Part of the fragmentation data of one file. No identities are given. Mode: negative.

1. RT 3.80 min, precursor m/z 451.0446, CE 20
peak_mz, Abund
230.013, 999
251.995, 57

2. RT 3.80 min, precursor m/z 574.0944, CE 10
peak_mz, Abund
230.013, 999
461.033, 102
309.970, 97

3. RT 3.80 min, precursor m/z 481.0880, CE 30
peak_mz, Abund
96.959, 999
401.763, 106

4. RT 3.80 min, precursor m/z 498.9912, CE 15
peak_mz, Abund
230.013, 999
419.024, 319

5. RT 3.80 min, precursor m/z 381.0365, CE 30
peak_mz, Abund
96.959, 999

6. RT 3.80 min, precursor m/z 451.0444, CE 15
peak_mz, Abund
230.013, 999
451.044, 106
251.995, 83

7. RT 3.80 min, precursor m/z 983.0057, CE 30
peak_mz, Abund
419.023, 999
230.013, 655
498.980, 578
150.056, 75

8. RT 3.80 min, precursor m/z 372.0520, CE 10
peak_mz, Abund
372.051, 999
258.992, 223

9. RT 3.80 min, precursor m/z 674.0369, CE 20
peak_mz, Abund
230.013, 999
483.015, 144
421.033, 48

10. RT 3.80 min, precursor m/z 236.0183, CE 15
peak_mz, Abund
168.030, 999

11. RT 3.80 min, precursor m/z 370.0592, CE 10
peak_mz, Abund
230.013, 999
370.057, 313
251.995, 292

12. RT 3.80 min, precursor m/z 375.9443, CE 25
peak_mz, Abund
230.013, 999
150.056, 184
295.947, 163
251.997, 91
208.007, 45

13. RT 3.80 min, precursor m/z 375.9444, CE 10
peak_mz, Abund
230.013, 999
295.986, 78

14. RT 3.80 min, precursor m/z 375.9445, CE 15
peak_mz, Abund
230.013, 999
295.947, 93
295.986, 78

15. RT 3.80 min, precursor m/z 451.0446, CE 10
peak_mz, Abund
230.013, 999
451.043, 819
251.995, 109
405.026, 43

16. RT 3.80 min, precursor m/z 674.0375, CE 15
peak_mz, Abund
230.013, 999
483.015, 346
421.033, 176
594.067, 42

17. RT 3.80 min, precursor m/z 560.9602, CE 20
peak_mz, Abund
401.044, 999
230.013, 826
481.001, 236
329.921, 171
216.981, 114
434.996, 68
231.016, 52

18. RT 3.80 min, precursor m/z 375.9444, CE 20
peak_mz, Abund
230.013, 999
295.947, 152
251.997, 72
295.986, 54
150.056, 48
223.987, 41

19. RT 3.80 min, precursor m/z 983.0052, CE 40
peak_mz, Abund
419.023, 999
230.013, 420
269.976, 271
150.056, 228
285.970, 59
490.130, 58

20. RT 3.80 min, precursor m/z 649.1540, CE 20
peak_mz, Abund
324.071, 999
259.021, 396
96.959, 181
113.023, 155
325.075, 100
175.023, 97
216.908, 90
260.025, 73
194.926, 47

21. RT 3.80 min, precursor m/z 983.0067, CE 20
peak_mz, Abund
498.980, 999
230.013, 772
650.044, 144
730.000, 90
419.023, 43

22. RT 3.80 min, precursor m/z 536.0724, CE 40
peak_mz, Abund
151.026, 999
230.013, 847
283.069, 302
150.056, 299
128.035, 98
239.068, 55

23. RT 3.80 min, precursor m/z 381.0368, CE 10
peak_mz, Abund
96.960, 999
381.036, 228

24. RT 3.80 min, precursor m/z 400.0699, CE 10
peak_mz, Abund
230.013, 999
400.069, 627
251.995, 227

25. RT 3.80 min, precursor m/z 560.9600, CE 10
peak_mz, Abund
481.001, 999
230.013, 465
560.958, 227
216.981, 140
514.952, 88
401.044, 59
231.016, 48
329.922, 47

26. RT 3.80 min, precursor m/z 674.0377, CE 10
peak_mz, Abund
230.013, 999
483.015, 399
421.033, 252
594.068, 54

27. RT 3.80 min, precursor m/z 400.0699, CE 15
peak_mz, Abund
230.013, 999
251.995, 157
400.069, 82

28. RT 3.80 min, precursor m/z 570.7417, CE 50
peak_mz, Abund
254.855, 999
232.873, 826
96.959, 390
352.823, 174
250.884, 163
374.805, 136
330.841, 121

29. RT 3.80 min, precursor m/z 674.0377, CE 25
peak_mz, Abund
230.013, 999

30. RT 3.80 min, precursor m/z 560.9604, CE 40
peak_mz, Abund
357.055, 999
230.013, 754
150.056, 381
221.971, 61
216.981, 48
355.039, 41

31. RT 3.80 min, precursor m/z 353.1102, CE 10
peak_mz, Abund
353.109, 999
335.108, 81
233.012, 25
318.081, 14
216.980, 13
285.953, 9
113.024, 7
272.985, 6
315.085, 6

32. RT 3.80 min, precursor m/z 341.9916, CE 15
peak_mz, Abund
251.995, 999
230.013, 911
113.024, 54

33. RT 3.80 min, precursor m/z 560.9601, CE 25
peak_mz, Abund
230.013, 999
401.044, 995
357.055, 250
216.981, 114
329.921, 107
434.996, 53
231.017, 48

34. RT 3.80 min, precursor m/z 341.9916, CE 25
peak_mz, Abund
230.013, 999
251.995, 898
150.056, 129
166.051, 129
149.048, 87
113.024, 82

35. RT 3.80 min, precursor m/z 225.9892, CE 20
peak_mz, Abund
168.030, 999
124.040, 61

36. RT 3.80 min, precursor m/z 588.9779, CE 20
peak_mz, Abund
498.980, 999
230.013, 917
509.101, 295
419.023, 261
357.955, 64
231.016, 57

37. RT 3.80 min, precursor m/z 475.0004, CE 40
peak_mz, Abund
218.997, 999
233.013, 469
139.040, 400
153.056, 281
79.957, 103
203.973, 78
124.016, 75
203.002, 47

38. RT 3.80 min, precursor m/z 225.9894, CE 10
peak_mz, Abund
168.030, 999
225.989, 910

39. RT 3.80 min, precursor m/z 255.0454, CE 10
peak_mz, Abund
255.045, 999
219.846, 47
187.061, 12

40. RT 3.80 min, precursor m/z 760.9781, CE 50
peak_mz, Abund
96.958, 999
216.907, 165

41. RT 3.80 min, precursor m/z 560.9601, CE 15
peak_mz, Abund
481.001, 999
230.013, 864
401.044, 599
216.981, 156
329.920, 128
434.997, 80
231.017, 63

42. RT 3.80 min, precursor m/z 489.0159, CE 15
peak_mz, Abund
233.013, 999
489.014, 270

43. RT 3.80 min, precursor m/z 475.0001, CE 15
peak_mz, Abund
218.997, 999
474.999, 433
233.013, 416

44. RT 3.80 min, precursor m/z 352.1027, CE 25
peak_mz, Abund
168.030, 999
161.082, 927
190.012, 342
59.014, 291
232.023, 167
317.078, 79
352.100, 63

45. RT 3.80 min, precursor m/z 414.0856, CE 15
peak_mz, Abund
230.013, 999
414.082, 167
251.995, 122
251.982, 45

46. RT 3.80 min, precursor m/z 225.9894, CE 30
peak_mz, Abund
168.030, 999
124.040, 265
98.025, 61
151.945, 53
67.019, 52

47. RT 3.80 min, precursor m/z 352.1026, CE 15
peak_mz, Abund
352.101, 999
161.082, 499
168.030, 331
250.033, 113
232.023, 105
190.012, 85
334.105, 64
317.078, 54
262.070, 34
284.072, 29
59.014, 25

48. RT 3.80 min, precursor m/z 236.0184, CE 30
peak_mz, Abund
168.030, 999
124.040, 276
154.059, 211
140.989, 173
67.019, 93
156.012, 84

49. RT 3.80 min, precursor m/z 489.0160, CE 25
peak_mz, Abund
233.013, 999

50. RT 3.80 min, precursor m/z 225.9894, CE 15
peak_mz, Abund
168.030, 999
225.989, 163

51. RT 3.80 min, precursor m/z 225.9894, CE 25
peak_mz, Abund
168.030, 999
124.040, 140

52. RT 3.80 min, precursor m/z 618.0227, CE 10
peak_mz, Abund
387.001, 999
365.019, 589
230.013, 331
618.018, 271
538.065, 85
466.958, 73

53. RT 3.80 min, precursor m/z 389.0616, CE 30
peak_mz, Abund
198.041, 999
168.030, 748
218.997, 175
124.040, 144
154.051, 63
219.845, 57
97.029, 50

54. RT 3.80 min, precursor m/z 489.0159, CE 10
peak_mz, Abund
489.014, 999
233.012, 509

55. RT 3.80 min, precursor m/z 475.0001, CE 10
peak_mz, Abund
474.999, 999
218.997, 345
233.012, 150

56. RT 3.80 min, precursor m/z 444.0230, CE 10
peak_mz, Abund
444.022, 999
345.806, 157
324.072, 36
346.814, 25
96.959, 21
247.838, 8

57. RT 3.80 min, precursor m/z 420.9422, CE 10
peak_mz, Abund
420.941, 999
358.941, 707
96.960, 520
359.943, 121
163.887, 116
181.898, 86
314.951, 48
247.839, 44
262.919, 31
245.917, 29

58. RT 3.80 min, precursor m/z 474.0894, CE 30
peak_mz, Abund
283.069, 999
151.026, 615
305.051, 100

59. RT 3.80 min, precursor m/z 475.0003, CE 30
peak_mz, Abund
218.997, 999
233.013, 481
139.040, 52

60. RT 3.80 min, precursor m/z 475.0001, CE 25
peak_mz, Abund
218.997, 999
233.013, 474

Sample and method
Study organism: Homo sapiens
Title: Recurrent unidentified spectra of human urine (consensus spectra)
